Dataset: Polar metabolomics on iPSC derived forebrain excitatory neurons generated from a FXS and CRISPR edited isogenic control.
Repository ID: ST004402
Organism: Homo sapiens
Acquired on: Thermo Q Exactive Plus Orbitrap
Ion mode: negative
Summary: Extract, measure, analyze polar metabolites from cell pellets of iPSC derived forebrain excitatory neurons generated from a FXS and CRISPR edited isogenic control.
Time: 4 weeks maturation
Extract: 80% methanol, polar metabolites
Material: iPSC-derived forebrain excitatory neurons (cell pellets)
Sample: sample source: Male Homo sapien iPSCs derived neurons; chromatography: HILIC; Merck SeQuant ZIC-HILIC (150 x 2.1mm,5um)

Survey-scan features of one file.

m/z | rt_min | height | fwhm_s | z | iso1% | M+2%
116.024 | 9.64 | 1.5e5 | 7 | - | - | -
201.078 | 9.64 | 1.5e5 | 15 | - | - | -
158.046 | 9.64 | 1.4e5 | 10 | - | - | -
214.073 | 9.64 | 1.3e5 | 16 | - | - | -
213.089 | 9.64 | 1.3e5 | 15 | - | - | -
190.073 | 9.64 | 1.3e5 | 7 | - | - | -
138.066 | 9.64 | 1.3e5 | 17 | - | - | -
167.996 | 9.64 | 1.2e5 | 9 | - | - | -
174.066 | 9.64 | 1.1e5 | 15 | - | - | -
200.093 | 9.64 | 1.1e5 | 7 | - | - | -
188.057 | 9.64 | 1.1e5 | 15 | - | - | -
164.046 | 9.64 | 1.1e5 | 29 | - | - | -
314.958 | 9.64 | 1.1e5 | 4 | - | - | -
196.062 | 9.64 | 1.1e5 | 16 | - | - | -
411.024 | 9.64 | 1.0e5 | 4 | 1 | 14 | -
119.060 | 9.64 | 1.0e5 | 10 | - | - | -
134.071 | 9.64 | 1.0e5 | 7 | - | - | -
161.082 | 9.64 | 1.0e5 | 6 | - | - | -
135.055 | 9.64 | 1.0e5 | 29 | - | - | -
117.020 | 9.64 | 9.6e4 | 6 | - | - | -
152.046 | 9.64 | 9.6e4 | 17 | - | - | -
357.948 | 9.64 | 9.3e4 | 7 | - | - | -
205.073 | 9.64 | 9.2e4 | 15 | - | - | -
158.071 | 9.64 | 9.1e4 | 12 | - | - | -
150.030 | 9.64 | 8.8e4 | 17 | - | - | -
96.055 | 9.64 | 8.6e4 | 17 | - | - | -
162.078 | 9.64 | 8.3e4 | 15 | - | - | -
164.082 | 9.64 | 8.2e4 | 15 | - | - | -
191.093 | 9.64 | 8.0e4 | 7 | - | - | -
148.062 | 9.64 | 7.9e4 | 7 | - | - | -
158.035 | 9.64 | 7.8e4 | 9 | - | - | -
151.061 | 9.64 | 7.7e4 | 6 | - | - | -
165.077 | 9.64 | 7.6e4 | 7 | - | - | -
159.030 | 9.64 | 7.4e4 | 15 | - | - | -
103.998 | 9.64 | 7.2e4 | 48 | - | - | -
139.050 | 9.64 | 7.0e4 | 33 | - | - | -
213.078 | 9.64 | 6.8e4 | 45 | - | - | -
138.030 | 9.64 | 6.6e4 | 17 | - | - | -
176.082 | 9.64 | 6.4e4 | 9 | - | - | -
172.051 | 9.64 | 6.3e4 | 6 | - | - | -
137.046 | 9.64 | 6.2e4 | 6 | - | - | -
199.073 | 9.64 | 6.2e4 | 16 | - | - | -
143.035 | 9.64 | 5.8e4 | 13 | - | - | -
185.046 | 9.64 | 5.3e4 | 15 | - | - | -
188.093 | 9.64 | 5.3e4 | 9 | - | - | -
135.019 | 9.64 | 5.2e4 | 15 | - | - | -
194.996 | 9.64 | 5.1e4 | 10 | - | - | -
223.073 | 9.64 | 4.6e4 | 4 | - | - | -
102.018 | 9.64 | 4.6e4 | 36 | - | - | -
230.068 | 9.64 | 4.5e4 | 4 | - | - | -
149.054 | 9.64 | 4.3e4 | 7 | - | - | -
269.116 | 9.64 | 4.2e4 | 4 | - | - | -
227.104 | 9.64 | 3.7e4 | 6 | - | - | -
246.100 | 9.64 | 3.6e4 | 4 | - | - | -
117.045 | 9.64 | 3.6e4 | 9 | - | - | -
197.082 | 9.64 | 3.5e4 | 13 | - | - | -
227.068 | 9.64 | 3.4e4 | 4 | - | - | -
200.173 | 9.64 | 3.4e4 | 23 | - | - | -
158.054 | 9.64 | 3.3e4 | 15 | - | - | -
186.041 | 9.64 | 3.3e4 | 10 | - | - | -
147.055 | 9.64 | 3.2e4 | 10 | - | - | -
229.012 | 9.64 | 1.5e5 | 7 | - | - | -
298.998 | 9.64 | 1.2e5 | 4 | - | - | -
261.029 | 9.64 | 5.0e4 | 7 | - | - | -
298.002 | 9.64 | 3.6e4 | 4 | - | - | -
421.066 | 9.66 | 2.4e5 | 8 | - | - | -
108.019 | 9.66 | 2.0e5 | 12 | - | - | -
146.054 | 9.66 | 8.9e4 | 15 | - | - | -
135.067 | 9.66 | 7.5e4 | 7 | - | - | -
76.003 | 9.66 | 6.3e4 | 6 | - | - | -
335.966 | 9.66 | 5.7e4 | 10 | - | - | -
94.040 | 9.66 | 4.3e4 | 9 | - | - | -
149.035 | 9.66 | 4.2e4 | 6 | - | - | -
98.035 | 9.66 | 4.2e4 | 6 | - | - | -
217.072 | 9.66 | 3.7e4 | 15 | - | - | -
141.008 | 9.66 | 3.6e4 | 7 | - | - | -
326.989 | 9.66 | 3.5e4 | 6 | - | - | -
167.001 | 9.69 | 6.0e4 | 7 | - | - | -
433.943 | 9.69 | 5.9e4 | 13 | - | - | -
94.971 | 9.69 | 4.1e4 | 25 | - | - | -
672.940 | 9.69 | 4.1e4 | 9 | - | - | -
78.951 | 9.71 | 1.1e5 | 4 | - | - | -
78.963 | 9.71 | 9.9e4 | 13 | - | - | -
145.061 | 9.71 | 3.9e4 | 6 | - | - | -
96.937 | 9.73 | 2.1e5 | 29 | - | - | -
219.978 | 9.73 | 2.1e5 | 12 | - | - | -
136.948 | 9.73 | 1.1e5 | 26 | - | - | -
194.857 | 9.73 | 4.8e4 | 10 | - | - | -
274.181 | 9.73 | 3.6e4 | 20 | - | - | -
500.931 | 9.73 | 3.5e4 | 9 | - | - | -
531.920 | 9.74 | 5.5e4 | 14 | - | - | -
96.964 | 9.76 | 2.5e5 | 6 | - | - | -
176.927 | 9.76 | 2.4e5 | 7 | - | - | -
96.959 | 9.76 | 2.0e5 | 13 | - | - | -
118.950 | 9.76 | 1.4e5 | 36 | - | - | -
97.972 | 9.76 | 1.4e5 | 19 | - | - | -
225.089 | 9.76 | 1.1e5 | 7 | - | - | -
457.889 | 9.76 | 1.1e5 | 12 | 1 | 7 | -
308.058 | 9.76 | 9.0e4 | 30 | - | - | -
237.089 | 9.76 | 8.5e4 | 3 | - | - | -
230.104 | 9.76 | 7.2e4 | 4 | - | - | -
242.104 | 9.76 | 5.8e4 | 4 | - | - | -
239.068 | 9.76 | 4.6e4 | 4 | - | - | -
110.043 | 9.76 | 4.5e4 | 9 | - | - | -
251.105 | 9.76 | 4.4e4 | 4 | - | - | -
246.100 | 9.76 | 4.3e4 | 4 | - | - | -
223.073 | 9.76 | 4.2e4 | 4 | - | - | -
232.893 | 9.76 | 3.7e4 | 10 | - | - | -
257.116 | 9.76 | 3.7e4 | 4 | - | - | -
231.088 | 9.76 | 3.5e4 | 4 | - | - | -
249.089 | 9.76 | 3.4e4 | 4 | - | - | -
227.068 | 9.76 | 3.4e4 | 3 | - | - | -
226.109 | 9.76 | 3.3e4 | 4 | - | - | -
333.059 | 9.78 | 2.1e5 | 14 | 1 | 12 | -
198.917 | 9.78 | 1.7e5 | 35 | - | - | -
241.002 | 9.78 | 1.2e5 | 10 | - | - | -
152.926 | 9.78 | 1.0e5 | 32 | - | - | -
152.001 | 9.78 | 9.6e4 | 14 | - | - | -
280.036 | 9.78 | 7.5e4 | 16 | - | - | -
294.928 | 9.78 | 7.3e4 | 3 | - | - | -
271.228 | 9.78 | 3.8e4 | 4 | - | - | -
236.902 | 9.79 | 2.8e5 | 10 | - | - | -
259.022 | 9.81 | 2.4e5 | 13 | 1 | 11 | -
132.945 | 9.81 | 8.5e4 | 16 | - | - | -
164.082 | 9.81 | 5.3e4 | 9 | - | - | -
252.101 | 9.81 | 4.2e4 | 7 | - | - | -
138.030 | 9.81 | 3.7e4 | 9 | - | - | -
231.100 | 9.81 | 3.4e4 | 6 | - | - | -
71.012 | 9.83 | 1.3e5 | 17 | - | - | -
182.996 | 9.83 | 9.0e4 | 27 | - | - | -
221.060 | 9.83 | 7.6e4 | 16 | - | - | -
94.003 | 9.83 | 6.8e4 | 6 | - | - | -
416.842 | 9.83 | 6.0e4 | 23 | 1 | 9 | -
132.019 | 9.83 | 5.2e4 | 10 | - | - | -
203.093 | 9.83 | 4.1e4 | 6 | - | - | -
160.929 | 9.83 | 3.6e4 | 9 | - | - | -
296.895 | 9.83 | 3.3e4 | 45 | - | - | -
586.855 | 9.84 | 7.3e4 | 21 | - | - | -
189.003 | 9.85 | 2.4e5 | 14 | - | - | -
164.046 | 9.85 | 8.7e4 | 10 | - | - | -
314.893 | 9.85 | 3.8e4 | 10 | - | - | -
684.831 | 9.85 | 3.5e4 | 17 | - | - | -
514.825 | 9.85 | 3.4e4 | 27 | - | - | -
316.869 | 9.86 | 1.3e5 | 23 | - | - | -
128.932 | 9.88 | 2.6e5 | 230 | - | - | -
194.938 | 9.88 | 1.9e5 | 19 | - | - | -
176.929 | 9.88 | 1.8e5 | 10 | - | - | -
415.846 | 9.88 | 1.3e5 | 23 | 1 | 45 | -
228.089 | 9.88 | 1.1e5 | 4 | - | - | -
169.051 | 9.88 | 7.0e4 | 6 | - | - | -
200.057 | 9.88 | 6.9e4 | 10 | - | - | -
317.058 | 9.88 | 6.5e4 | 10 | - | - | -
277.033 | 9.88 | 5.9e4 | 10 | - | - | -
357.000 | 9.88 | 5.9e4 | 13 | - | - | -
117.074 | 9.88 | 5.9e4 | 60 | - | - | -
526.824 | 9.88 | 5.8e4 | 40 | - | - | -
215.093 | 9.88 | 5.0e4 | 6 | - | - | -
335.879 | 9.88 | 4.6e4 | 16 | - | - | -
162.077 | 9.88 | 4.6e4 | 9 | - | - | -
246.100 | 9.88 | 4.3e4 | 4 | - | - | -
118.003 | 9.88 | 3.8e4 | 9 | - | - | -
227.093 | 9.88 | 3.5e4 | 4 | - | - | -
488.878 | 9.90 | 1.3e5 | 23 | - | - | -
280.068 | 9.90 | 7.8e4 | 13 | - | - | -
159.030 | 9.90 | 7.6e4 | 10 | - | - | -
534.805 | 9.90 | 5.6e4 | 39 | - | - | -
513.823 | 9.90 | 4.6e4 | 26 | - | - | -
244.059 | 9.90 | 4.1e4 | 6 | - | - | -
141.018 | 9.90 | 4.0e4 | 12 | - | - | -
652.757 | 9.90 | 3.2e4 | 25 | - | - | -
96.960 | 9.93 | 2.0e5 | 14 | - | - | -
115.075 | 9.93 | 1.6e5 | 407 | - | - | -
225.061 | 9.93 | 1.0e5 | 10 | - | - | -
165.018 | 9.93 | 1.0e5 | 13 | - | - | -
168.990 | 9.93 | 9.2e4 | 13 | - | - | -
298.859 | 9.93 | 6.6e4 | 16 | - | - | -
250.057 | 9.93 | 6.1e4 | 14 | - | - | -
103.998 | 9.93 | 4.5e4 | 170 | - | - | -
219.014 | 9.93 | 4.5e4 | 6 | - | - | -
436.828 | 9.95 | 1.2e5 | 26 | 1 | 6 | -
136.961 | 9.95 | 8.9e4 | 38 | - | - | -
125.023 | 9.95 | 8.9e4 | 23 | - | - | -
398.886 | 9.95 | 8.1e4 | 16 | - | - | -
194.858 | 9.95 | 4.9e4 | 12 | - | - | -
176.859 | 9.95 | 4.0e4 | 12 | - | - | -
137.939 | 9.97 | 1.5e5 | 39 | - | - | -
181.059 | 9.97 | 6.2e4 | 13 | - | - | -
162.048 | 9.97 | 3.8e4 | 9 | - | - | -
554.779 | 9.97 | 3.4e4 | 22 | - | - | -
91.021 | 10.00 | 1.2e5 | 144 | - | - | -
610.800 | 10.00 | 1.1e5 | 25 | 1 | 6 | 6
289.033 | 10.00 | 5.7e4 | 9 | - | - | -
158.126 | 10.00 | 4.3e4 | 13 | - | - | -
145.061 | 10.00 | 4.0e4 | 6 | - | - | -
151.039 | 10.02 | 3.9e4 | 6 | - | - | -
156.056 | 10.05 | 1.0e5 | 16 | - | - | -
183.067 | 10.05 | 1.0e5 | 15 | - | - | -
211.073 | 10.05 | 9.1e4 | 12 | - | - | -
199.062 | 10.05 | 7.6e4 | 10 | - | - | -
170.046 | 10.05 | 6.6e4 | 12 | - | - | -
158.035 | 10.05 | 6.3e4 | 15 | - | - | -
151.050 | 10.05 | 6.2e4 | 23 | - | - | -
217.073 | 10.05 | 5.9e4 | 7 | - | - | -
191.093 | 10.05 | 5.4e4 | 19 | - | - | -
177.041 | 10.05 | 5.4e4 | 12 | - | - | -
252.100 | 10.05 | 5.3e4 | 4 | - | - | -
201.089 | 10.05 | 4.9e4 | 9 | - | - | -
117.045 | 10.05 | 4.6e4 | 9 | - | - | -
510.861 | 10.05 | 4.5e4 | 33 | - | - | -
115.029 | 10.05 | 4.5e4 | 10 | - | - | -
187.098 | 10.05 | 4.3e4 | 19 | - | - | -
264.100 | 10.05 | 3.7e4 | 9 | - | - | -
197.083 | 10.05 | 3.7e4 | 12 | - | - | -
227.068 | 10.05 | 3.5e4 | 9 | - | - | -
95.060 | 10.05 | 3.2e4 | 12 | - | - | -
222.078 | 10.05 | 4.5e4 | 5 | - | - | -
257.116 | 10.05 | 3.3e4 | 10 | - | - | -
133.040 | 10.07 | 1.5e5 | 13 | - | - | -
158.046 | 10.07 | 1.4e5 | 13 | - | - | -
185.082 | 10.07 | 1.3e5 | 10 | - | - | -
150.030 | 10.07 | 1.1e5 | 10 | - | - | -
188.057 | 10.07 | 1.1e5 | 25 | - | - | -
169.051 | 10.07 | 1.1e5 | 10 | - | - | -
200.094 | 10.07 | 1.0e5 | 12 | - | - | -
178.061 | 10.07 | 1.0e5 | 13 | - | - | -
134.071 | 10.07 | 9.7e4 | 35 | - | - | -
161.082 | 10.07 | 9.5e4 | 19 | - | - | -
89.013 | 10.07 | 9.5e4 | 13 | - | - | -
149.008 | 10.07 | 9.3e4 | 17 | - | - | -
138.030 | 10.07 | 9.0e4 | 15 | - | - | -
158.071 | 10.07 | 8.8e4 | 12 | - | - | -
147.030 | 10.07 | 8.8e4 | 13 | - | - | -
213.078 | 10.07 | 8.3e4 | 20 | - | - | -
142.040 | 10.07 | 8.1e4 | 12 | - | - | -
241.084 | 10.07 | 7.8e4 | 4 | - | - | -
176.046 | 10.07 | 7.3e4 | 13 | - | - | -
199.073 | 10.07 | 6.8e4 | 13 | - | - | -
239.105 | 10.07 | 6.8e4 | 10 | - | - | -
243.100 | 10.07 | 6.7e4 | 6 | - | - | -
203.057 | 10.07 | 6.5e4 | 9 | - | - | -
164.082 | 10.07 | 6.3e4 | 13 | - | - | -
176.082 | 10.07 | 5.7e4 | 15 | - | - | -
137.046 | 10.07 | 5.6e4 | 9 | - | - | -
162.030 | 10.07 | 5.5e4 | 13 | - | - | -
263.475 | 10.07 | 5.5e4 | 16 | - | - | -
149.035 | 10.07 | 5.1e4 | 9 | - | - | -
231.088 | 10.07 | 4.9e4 | 4 | - | - | -
108.032 | 10.07 | 4.7e4 | 7 | - | - | -
192.066 | 10.07 | 4.6e4 | 38 | - | - | -
180.077 | 10.07 | 4.4e4 | 10 | - | - | -
147.055 | 10.07 | 4.2e4 | 13 | - | - | -
282.111 | 10.07 | 4.2e4 | 6 | - | - | -
218.104 | 10.07 | 3.9e4 | 12 | - | - | -
259.095 | 10.07 | 3.9e4 | 4 | - | - | -
269.116 | 10.07 | 3.7e4 | 10 | - | - | -
266.116 | 10.07 | 3.4e4 | 7 | - | - | -
96.965 | 10.10 | 2.4e5 | 12 | - | - | -
259.013 | 10.10 | 2.2e5 | 14 | - | - | -
422.069 | 10.10 | 9.6e4 | 13 | - | - | -
194.938 | 10.10 | 8.9e4 | 13 | - | - | -
110.035 | 10.12 | 2.4e5 | 10 | - | - | -
184.062 | 10.12 | 2.1e5 | 10 | - | - | -
117.020 | 10.12 | 1.6e5 | 9 | - | - | -
94.003 | 10.12 | 1.4e5 | 9 | - | - | -
135.055 | 10.12 | 1.3e5 | 12 | - | - | -
164.046 | 10.12 | 1.3e5 | 12 | - | - | -
225.089 | 10.12 | 1.1e5 | 8 | - | - | -
120.019 | 10.12 | 1.1e5 | 13 | - | - | -
207.014 | 10.12 | 1.0e5 | 15 | - | - | -
174.078 | 10.12 | 1.0e5 | 7 | - | - | -
146.054 | 10.12 | 9.5e4 | 12 | - | - | -
155.035 | 10.12 | 9.4e4 | 12 | - | - | -
160.062 | 10.12 | 9.1e4 | 10 | - | - | -
135.066 | 10.12 | 8.4e4 | 10 | - | - | -
132.019 | 10.12 | 8.1e4 | 10 | - | - | -
151.061 | 10.12 | 7.5e4 | 12 | - | - | -
148.062 | 10.12 | 7.5e4 | 13 | - | - | -
205.073 | 10.12 | 7.5e4 | 10 | - | - | -
162.078 | 10.12 | 7.3e4 | 16 | - | - | -
139.050 | 10.12 | 7.2e4 | 12 | - | - | -
76.003 | 10.12 | 7.0e4 | 9 | - | - | -
143.035 | 10.12 | 6.9e4 | 9 | - | - | -
118.003 | 10.12 | 6.3e4 | 12 | - | - | -
135.019 | 10.12 | 6.1e4 | 7 | - | - | -
94.040 | 10.12 | 5.9e4 | 7 | - | - | -
84.019 | 10.12 | 5.8e4 | 6 | - | - | -
232.084 | 10.12 | 5.7e4 | 4 | - | - | -
132.039 | 10.12 | 5.7e4 | 12 | - | - | -
172.070 | 10.12 | 5.6e4 | 12 | - | - | -
185.046 | 10.12 | 5.4e4 | 17 | - | - | -
188.093 | 10.12 | 5.1e4 | 9 | - | - | -
196.012 | 10.12 | 4.7e4 | 12 | - | - | -
560.141 | 10.12 | 4.6e4 | 13 | 1 | 22 | -
149.054 | 10.12 | 4.6e4 | 15 | - | - | -
119.034 | 10.12 | 4.5e4 | 7 | - | - | -
223.073 | 10.12 | 4.4e4 | 8 | - | - | -
146.045 | 10.12 | 4.1e4 | 7 | - | - | -
244.084 | 10.12 | 3.7e4 | 7 | - | - | -
115.050 | 10.12 | 3.4e4 | 17 | - | - | -
152.985 | 10.14 | 2.8e5 | 15 | - | - | -
118.050 | 10.14 | 2.6e5 | 26 | - | - | -
311.169 | 10.14 | 1.4e5 | 34 | - | - | -
426.023 | 10.14 | 7.6e4 | 22 | - | - | -
361.089 | 10.14 | 5.4e4 | 10 | 1 | 10 | -
187.073 | 10.14 | 3.8e4 | 13 | - | - | -
412.883 | 10.17 | 1.9e5 | 67 | - | - | -
527.957 | 10.17 | 1.0e5 | 19 | 1 | 33 | 17
176.929 | 10.17 | 4.3e4 | 12 | - | - | -
194.955 | 10.19 | 4.6e4 | 9 | - | - | -
625.948 | 10.19 | 4.3e4 | 28 | - | - | -
258.978 | 10.19 | 4.0e4 | 11 | - | - | -
339.200 | 10.22 | 7.3e4 | 35 | 1 | 26 | -
297.153 | 10.22 | 6.0e4 | 35 | 1 | 24 | -
78.980 | 10.22 | 3.4e4 | 16 | - | - | -
312.172 | 10.22 | 3.3e4 | 28 | - | - | -
423.162 | 10.22 | 5.5e4 | 29 | 1 | 28 | -
325.184 | 10.24 | 1.3e5 | 35 | 1 | 24 | -
152.001 | 10.24 | 9.1e4 | 19 | - | - | -
317.099 | 10.24 | 6.9e4 | 9 | - | - | -
189.051 | 10.24 | 4.9e4 | 13 | - | - | -
409.146 | 10.24 | 4.5e4 | 26 | - | - | -
180.033 | 10.24 | 4.0e4 | 6 | - | - | -
135.049 | 10.24 | 4.0e4 | 22 | - | - | -
124.006 | 10.24 | 3.9e4 | 9 | - | - | -
437.177 | 10.24 | 3.8e4 | 26 | - | - | -
630.820 | 10.24 | 3.2e4 | 31 | - | - | -
462.059 | 10.25 | 7.4e4 | 10 | 1 | 14 | -
396.054 | 10.27 | 1.7e5 | 10 | 1 | 13 | 9
272.089 | 10.27 | 8.9e4 | 10 | 1 | 10 | -
139.006 | 10.27 | 8.4e4 | 41 | - | - | -
265.148 | 10.27 | 6.5e4 | 32 | 1 | 12 | -
306.077 | 10.27 | 3.8e4 | 13 | - | - | -
91.039 | 10.27 | 3.7e4 | 15 | - | - | -
179.019 | 10.29 | 5.7e4 | 13 | - | - | -
428.847 | 10.29 | 4.6e4 | 71 | - | - | -
170.996 | 10.31 | 2.5e5 | 70 | - | - | -
74.992 | 10.34 | 6.7e4 | 32 | - | - | -
532.844 | 10.34 | 5.8e4 | 29 | - | - | -
197.894 | 10.34 | 5.4e4 | 47 | - | - | -
96.977 | 10.34 | 3.9e4 | 12 | - | - | -
259.023 | 10.34 | 1.8e5 | 13 | 1 | 9 | 2
357.000 | 10.34 | 3.4e4 | 12 | - | - | -
241.012 | 10.36 | 1.3e5 | 13 | 1 | 10 | -
178.883 | 10.36 | 1.1e5 | 58 | - | - | -
195.991 | 10.36 | 5.4e4 | 16 | - | - | -
263.097 | 10.36 | 3.2e4 | 22 | - | - | -
96.972 | 10.39 | 1.0e5 | 9 | - | - | -
200.173 | 10.39 | 3.3e4 | 17 | - | - | -
545.103 | 10.39 | 5.6e4 | 12 | - | - | -
425.081 | 10.41 | 1.4e5 | 11 | 1 | 14 | -
117.020 | 10.41 | 8.4e4 | 13 | - | - | -
146.054 | 10.41 | 8.1e4 | 13 | - | - | -
94.003 | 10.41 | 7.4e4 | 7 | - | - | -
178.061 | 10.41 | 7.2e4 | 13 | - | - | -
159.030 | 10.41 | 6.3e4 | 12 | - | - | -
230.105 | 10.41 | 5.8e4 | 4 | - | - | -
172.051 | 10.41 | 5.5e4 | 13 | - | - | -
118.004 | 10.41 | 5.4e4 | 10 | - | - | -
164.082 | 10.41 | 4.8e4 | 19 | - | - | -
176.082 | 10.41 | 4.7e4 | 19 | - | - | -
203.057 | 10.41 | 4.7e4 | 13 | - | - | -
148.062 | 10.41 | 4.7e4 | 13 | - | - | -
143.035 | 10.41 | 4.7e4 | 13 | - | - | -
116.034 | 10.41 | 4.6e4 | 71 | - | - | -
170.046 | 10.41 | 4.5e4 | 16 | - | - | -
215.093 | 10.41 | 4.2e4 | 16 | - | - | -
123.030 | 10.41 | 4.0e4 | 13 | - | - | -
144.019 | 10.41 | 4.0e4 | 7 | - | - | -
108.032 | 10.41 | 3.7e4 | 12 | - | - | -
137.046 | 10.41 | 3.7e4 | 13 | - | - | -
149.035 | 10.41 | 3.7e4 | 6 | - | - | -
221.104 | 10.41 | 3.6e4 | 8 | - | - | -
153.030 | 10.41 | 3.5e4 | 13 | - | - | -
499.038 | 10.41 | 3.5e4 | 15 | - | - | -
140.071 | 10.41 | 3.5e4 | 7 | - | - | -
95.060 | 10.41 | 3.3e4 | 16 | - | - | -
282.111 | 10.41 | 3.2e4 | 6 | - | - | -
303.069 | 10.42 | 1.1e5 | 13 | - | - | -
96.965 | 10.44 | 8.6e4 | 15 | - | - | -
94.037 | 10.44 | 4.5e4 | 19 | - | - | -
124.039 | 10.44 | 4.0e4 | 44 | - | - | -
615.260 | 10.44 | 8.2e4 | 13 | - | - | -
607.175 | 10.44 | 6.5e4 | 8 | 1 | 29 | -
601.244 | 10.44 | 3.2e4 | 15 | 1 | 34 | -
96.008 | 10.46 | 2.6e5 | 10 | - | - | -
136.051 | 10.46 | 2.4e5 | 10 | - | - | -
151.037 | 10.46 | 1.4e5 | 12 | - | - | -
130.032 | 10.46 | 1.1e5 | 13 | - | - | -
226.035 | 10.46 | 7.8e4 | 12 | 1 | 8 | -
182.046 | 10.46 | 6.2e4 | 13 | - | - | -
174.078 | 10.46 | 5.5e4 | 23 | - | - | -
75.771 | 10.46 | 4.1e4 | 13 | - | - | -
540.994 | 10.46 | 3.5e4 | 16 | - | - | -
72.008 | 10.46 | 3.2e4 | 26 | - | - | -
423.043 | 10.46 | 1.4e5 | 13 | - | - | -
521.020 | 10.46 | 1.0e5 | 10 | 1 | 13 | -
629.276 | 10.46 | 8.5e4 | 15 | 1 | 32 | -
461.027 | 10.46 | 7.6e4 | 13 | 1 | 21 | -
286.070 | 10.46 | 4.5e4 | 13 | - | - | -
618.997 | 10.46 | 3.9e4 | 10 | - | - | -
